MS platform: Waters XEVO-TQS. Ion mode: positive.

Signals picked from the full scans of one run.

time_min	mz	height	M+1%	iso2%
6.70	584.405	6.9e6	-	-
6.75	460.543	7.6e6	-	-
6.80	710.566	1.1e7	-	-
6.85	402.035	1.1e7	-	-
6.85	751.018	1.0e7	-	-
6.85	760.363	9.8e6	-	-
6.85	751.082	9.4e6	-	-
6.85	402.483	9.3e6	-	-
6.85	750.890	8.8e6	-	-
6.85	750.698	8.1e6	-	-
6.85	750.762	7.8e6	-	-
6.91	757.675	1.7e7	-	-
6.91	684.002	1.7e7	-	-
6.91	757.931	1.7e7	-	-
6.91	684.130	1.6e7	-	-
6.91	757.611	1.5e7	-	-
6.91	758.443	1.5e7	-	-
6.91	758.123	1.5e7	-	-
6.91	684.195	1.4e7	-	-
6.91	758.891	1.4e7	-	-
6.91	684.899	1.4e7	-	-
6.91	758.251	1.4e7	-	-
6.91	758.955	1.4e7	-	-
6.91	757.547	1.3e7	-	-
6.91	683.490	1.3e7	-	-
6.91	758.571	1.3e7	-	-
6.91	684.643	1.3e7	-	-
6.91	758.763	1.2e7	-	-
6.91	758.827	1.2e7	-	-
6.91	759.211	1.2e7	-	-
6.91	759.083	1.2e7	-	-
6.91	760.235	1.2e7	-	-
6.91	758.635	1.2e7	-	-
6.91	759.019	1.2e7	-	-
6.91	759.723	1.2e7	-	-
6.91	387.888	1.1e7	-	-
6.91	759.531	1.1e7	-	-
6.91	760.299	1.1e7	-	-
6.91	759.275	1.1e7	-	-
6.91	759.339	1.1e7	-	-
6.91	759.659	1.1e7	-	-
6.91	685.923	1.0e7	-	-
6.91	798.127	9.9e6	-	-
6.91	759.595	9.8e6	-	-
6.91	685.731	9.8e6	-	-
6.91	401.843	9.4e6	-	-
6.91	685.219	9.3e6	-	-
6.91	388.656	9.1e6	-	-
6.91	487.877	8.7e6	-	-
6.91	118.433	8.7e6	-	-
6.91	750.954	8.5e6	-	-
6.91	686.115	8.0e6	-	-
6.91	760.427	7.3e6	-	-
6.91	753.706	6.7e6	-	-
6.91	358.057	6.5e6	-	-
6.91	621.594	6.4e6	-	-
6.96	684.258	1.7e7	-	-
6.96	683.938	1.7e7	-	-
6.96	757.995	1.7e7	-	-
6.96	683.810	1.5e7	-	-
6.96	684.066	1.5e7	-	-
6.96	683.746	1.5e7	-	-
6.96	683.874	1.5e7	-	-
6.96	684.322	1.4e7	-	-
6.96	683.682	1.4e7	-	-
6.96	758.699	1.4e7	-	-
6.96	758.315	1.4e7	-	-
6.96	684.387	1.4e7	-	-
6.96	758.187	1.3e7	-	-
6.96	758.507	1.3e7	-	-
6.96	683.618	1.3e7	-	-
6.96	684.450	1.3e7	-	-
6.96	757.483	1.3e7	-	-
6.96	683.554	1.2e7	-	-
6.96	684.963	1.2e7	-	-
6.96	760.107	1.2e7	-	-
6.96	685.091	1.2e7	-	-
6.96	759.979	1.2e7	-	-
6.96	684.579	1.2e7	-	-
6.96	684.706	1.2e7	-	-
6.96	759.851	1.2e7	-	-
6.96	759.467	1.2e7	-	-
6.96	684.514	1.1e7	-	-
6.96	759.915	1.1e7	-	-
6.96	685.027	1.1e7	-	-
6.96	759.147	1.1e7	-	-
6.96	685.155	1.1e7	-	-
6.96	759.403	1.0e7	-	-
6.96	760.043	9.9e6	-	-
6.96	685.603	9.5e6	-	-
6.96	760.171	9.4e6	-	-
6.96	685.859	9.3e6	-	-
6.96	709.669	9.0e6	-	-
6.96	686.051	9.0e6	-	-
6.96	401.779	8.9e6	-	-
6.96	757.419	8.7e6	-	-
6.96	685.987	8.1e6	-	-
6.96	686.179	8.0e6	-	-
6.96	760.555	7.8e6	-	-
6.96	326.241	7.3e6	-	-
